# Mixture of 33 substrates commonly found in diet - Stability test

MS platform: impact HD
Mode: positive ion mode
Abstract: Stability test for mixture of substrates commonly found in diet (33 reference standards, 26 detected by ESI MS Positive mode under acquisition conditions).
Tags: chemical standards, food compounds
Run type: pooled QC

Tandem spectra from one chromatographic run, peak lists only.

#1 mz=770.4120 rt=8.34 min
Ion m/z  rel_int
685.436  100
686.440  47
687.442  10
108.082  5

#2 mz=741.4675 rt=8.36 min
Ion m/z  rel_int
551.328  100
607.392  91
495.265  83
663.456  67
608.394  46
496.270  35
552.333  34
664.459  32
685.434  22
439.205  18
665.464  9
76.078  8
609.398  8
553.332  7
686.443  7
497.270  6
383.143  5
80.052  4
440.206  4

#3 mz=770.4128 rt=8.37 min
Ion m/z  rel_int
685.436  100
686.442  52
687.446  12

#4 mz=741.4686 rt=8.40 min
Ion m/z  rel_int
607.391  100
551.329  67
663.454  56
495.266  56
608.396  37
552.334  28
664.458  24
496.268  19
685.438  17
665.464  11
439.202  11
76.078  9
83.064  7
609.413  6
686.427  5
553.336  5
440.206  4
363.181  3
687.437  3
495.320  3

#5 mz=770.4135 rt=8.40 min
Ion m/z  rel_int
685.436  100
686.440  50
687.443  14
104.109  5
663.467  3

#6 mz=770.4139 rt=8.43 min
Ion m/z  rel_int
685.436  100
686.438  48
687.443  17
104.109  5

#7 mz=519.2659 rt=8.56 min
Ion m/z  rel_int
519.265  100
517.371  17
176.068  8
149.027  6

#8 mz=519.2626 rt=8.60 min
Ion m/z  rel_int
519.264  100
517.379  15
517.271  5

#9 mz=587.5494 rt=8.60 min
Ion m/z  rel_int
587.551  100
565.917  9
585.530  9
580.928  9
579.926  8
585.419  5
318.919  4
123.042  4

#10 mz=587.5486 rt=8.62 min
Ion m/z  rel_int
587.550  100
585.531  13
565.910  11
579.932  6
211.093  5
580.937  4

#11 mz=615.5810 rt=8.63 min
Ion m/z  rel_int
615.580  100
197.001  6
267.117  5
613.432  5

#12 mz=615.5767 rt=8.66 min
Ion m/z  rel_int
615.580  100
559.515  5
123.042  5

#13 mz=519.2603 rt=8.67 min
Ion m/z  rel_int
519.261  100
517.366  20
517.250  6

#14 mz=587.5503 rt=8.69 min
Ion m/z  rel_int
587.550  100
585.527  7
318.920  7
579.919  7
580.916  6
547.901  5
562.926  4
565.908  4
331.930  4
336.121  4

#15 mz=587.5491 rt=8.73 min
Ion m/z  rel_int
587.549  100
565.915  10
585.534  5
579.931  5
585.479  5
293.174  5
561.928  5
584.524  5
413.270  5
562.925  5
547.905  4
375.943  4

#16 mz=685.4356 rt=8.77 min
Ion m/z  rel_int
685.436  100

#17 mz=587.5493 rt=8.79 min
Ion m/z  rel_int
587.550  100
585.534  12
565.915  6
355.933  6
318.920  5
579.925  4
561.913  4

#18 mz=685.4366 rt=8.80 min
Ion m/z  rel_int
685.436  100

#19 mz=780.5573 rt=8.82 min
Ion m/z  rel_int
118.124  100
607.393  51
663.456  42
551.335  34
664.459  22
608.398  21
495.266  19
552.328  18
496.272  11
118.089  9
665.461  7
116.143  7
116.107  6
439.204  6
119.126  6
122.100  6
101.124  4
124.086  4

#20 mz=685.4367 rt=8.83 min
Ion m/z  rel_int
685.435  100
683.577  1

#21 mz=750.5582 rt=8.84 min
Ion m/z  rel_int
88.114  100
551.323  19
86.101  12
608.397  11
89.117  11
607.392  10
664.458  10
197.078  8
663.454  7
357.148  7
495.270  6
552.327  6
162.051  6
391.202  6
435.227  5

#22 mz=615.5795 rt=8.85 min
Ion m/z  rel_int
615.581  100
253.107  5
123.041  2

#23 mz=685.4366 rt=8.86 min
Ion m/z  rel_int
685.436  100
685.337  1

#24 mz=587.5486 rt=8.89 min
Ion m/z  rel_int
587.551  100
565.909  10
585.317  6
564.919  5
132.105  5
543.915  5
585.532  4
318.921  4
237.113  4
566.909  4
561.942  4

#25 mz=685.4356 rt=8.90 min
Ion m/z  rel_int
685.435  100

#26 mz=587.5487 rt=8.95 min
Ion m/z  rel_int
587.549  100
361.942  8
579.923  8
318.919  5
276.910  5
547.899  5
562.906  5
585.554  4
580.932  4
331.940  4
544.913  4
237.107  3

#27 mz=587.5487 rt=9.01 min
Ion m/z  rel_int
587.549  100
579.932  11
585.537  8
355.929  7
318.918  6
561.920  5
196.992  5
267.120  5
361.942  5
543.904  4
331.940  4
319.921  4
547.897  4
585.465  4

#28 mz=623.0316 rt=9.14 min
Ion m/z  rel_int
623.034  100
540.006  81
558.018  31
477.985  23
475.996  17
455.988  16
393.974  14
415.974  11
541.010  10
413.980  10
331.954  8
289.944  8
107.968  6
621.418  6
457.981  6
269.936  5
287.948  5
478.992  5
353.950  5
196.993  4
291.937  4
495.999  4
391.989  4

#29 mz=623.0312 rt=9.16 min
Ion m/z  rel_int
623.033  100
540.006  72
558.015  25
477.991  24
475.993  11
455.985  10
413.981  8
541.011  8
291.938  6
393.970  6
415.969  6
331.957  5
247.936  5
107.966  5
333.954  4
395.967  4

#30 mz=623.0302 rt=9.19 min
Ion m/z  rel_int
623.033  100
540.005  78
558.016  34
477.991  24
475.993  19
455.986  15
393.968  15
541.010  13
331.954  10
415.969  9
413.977  8
565.913  6
457.976  6
351.958  5
478.985  5
107.966  4
290.934  4
559.025  4
353.970  4
329.957  4

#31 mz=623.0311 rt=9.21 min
Ion m/z  rel_int
623.031  100
540.006  81
477.989  28
558.016  25
455.985  13
393.973  13
475.994  12
415.971  11
541.008  11
413.975  9
331.957  7
478.989  5
333.948  5
559.014  4
274.931  4
318.917  4

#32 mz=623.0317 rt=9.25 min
Ion m/z  rel_int
623.033  100
540.004  89
558.016  36
477.991  32
455.990  22
393.973  20
415.970  14
475.992  13
541.013  12
413.975  9
331.957  9
478.988  7
184.890  7
565.912  6
284.817  6
559.023  5
373.964  5
353.958  5
395.965  5
352.945  4
457.984  4
125.995  4
329.955  4

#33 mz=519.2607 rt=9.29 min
Ion m/z  rel_int
519.262  100
184.887  16
80.949  8
242.848  7
107.967  7
104.992  6
176.068  5
185.892  5
165.926  4
196.862  4
244.848  3
250.881  3
269.868  3
338.836  3
214.969  3

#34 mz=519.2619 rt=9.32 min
Ion m/z  rel_int
519.263  100
104.994  30
172.980  28
186.997  20
184.890  18
90.978  16
254.983  9
80.948  9
252.875  8
214.969  7
242.849  6
135.002  6
244.950  6
185.886  6
240.963  6
268.998  5
82.948  5
107.966  5
230.937  5
105.998  5
158.966  5
226.954  5
499.771  4

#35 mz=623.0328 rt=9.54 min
Ion m/z  rel_int
623.032  100
540.006  81
558.017  30
477.989  29
475.994  18
393.971  15
455.987  14
415.973  12
413.977  11
541.009  10
331.954  8
351.964  6
457.983  5
289.943  4
559.017  4

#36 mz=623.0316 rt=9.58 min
Ion m/z  rel_int
623.032  100
540.005  79
477.990  34
558.016  30
475.994  17
393.971  16
455.987  15
413.977  11
415.972  10
541.008  9
331.953  9
351.962  5
457.987  5
289.945  4
478.987  4
353.956  3

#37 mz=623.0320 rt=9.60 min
Ion m/z  rel_int
623.033  100
540.006  79
477.990  27
558.018  27
475.995  18
393.971  15
455.988  15
415.972  10
413.977  9
541.009  9
331.955  8
351.959  7
457.984  5
289.944  3

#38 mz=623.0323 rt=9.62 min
Ion m/z  rel_int
623.032  100
540.006  82
477.989  31
558.017  28
475.992  17
393.972  16
455.988  16
413.978  13
415.972  12
541.008  9
331.955  8
351.961  7
289.943  5
457.983  4
353.957  4
559.018  4
269.937  4
478.983  3
287.946  3
291.941  3

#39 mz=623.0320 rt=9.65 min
Ion m/z  rel_int
623.032  100
540.006  77
477.990  32
558.018  31
475.994  19
393.971  15
455.986  12
415.972  12
413.977  10
541.011  9
331.954  9
351.961  6
289.944  5
457.984  4
353.956  4
333.950  4

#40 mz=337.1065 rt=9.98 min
Ion m/z  rel_int
215.986  100
197.976  87
101.951  57
179.965  52
196.958  36
198.986  24
178.945  23
134.957  20
119.962  20
137.971  15
152.970  14
258.991  12
199.970  9
155.982  8
174.986  8
200.964  7
217.987  6
182.954  6
337.109  6
276.997  6
168.965  5
275.989  5
150.955  5
257.978  5
107.951  5
118.947  4
180.947  4
164.941  4
125.960  3
151.925  3
216.987  3
259.992  3
153.972  3
169.935  3

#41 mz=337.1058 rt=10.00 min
Ion m/z  rel_int
197.976  100
215.986  99
101.951  51
179.965  40
196.957  38
134.957  31
178.947  28
198.985  19
119.963  19
152.966  14
258.986  12
168.963  11
174.988  10
150.951  10
216.990  10
154.966  9
257.978  8
256.963  8
137.970  7
180.974  7
199.974  5
151.924  5
275.994  5
89.939  5
337.107  5
169.932  4
217.979  4
180.948  4
118.946  4
199.026  4
155.981  4
79.022  4
136.952  4
129.957  4
219.980  4
105.970  4

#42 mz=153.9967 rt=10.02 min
Ion m/z  rel_int
79.024  100
64.002  14
90.950  12
72.941  9
97.010  5
61.014  5
141.020  4
108.960  4

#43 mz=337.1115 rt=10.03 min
Ion m/z  rel_int
197.979  100
215.990  90
196.962  53
101.953  48
179.968  44
258.993  26
178.951  24
119.964  23
152.969  21
134.959  18
198.989  18
137.976  15
257.982  12
216.990  9
337.109  9
182.956  8
200.966  8
89.942  7
136.957  7
155.986  7
168.964  6
150.958  6
201.972  5
219.983  5
79.023  5
169.944  5
118.946  5
217.990  5
256.962  5
277.010  5
90.950  5
107.953  4
117.949  4
199.979  4
164.943  4
174.989  4
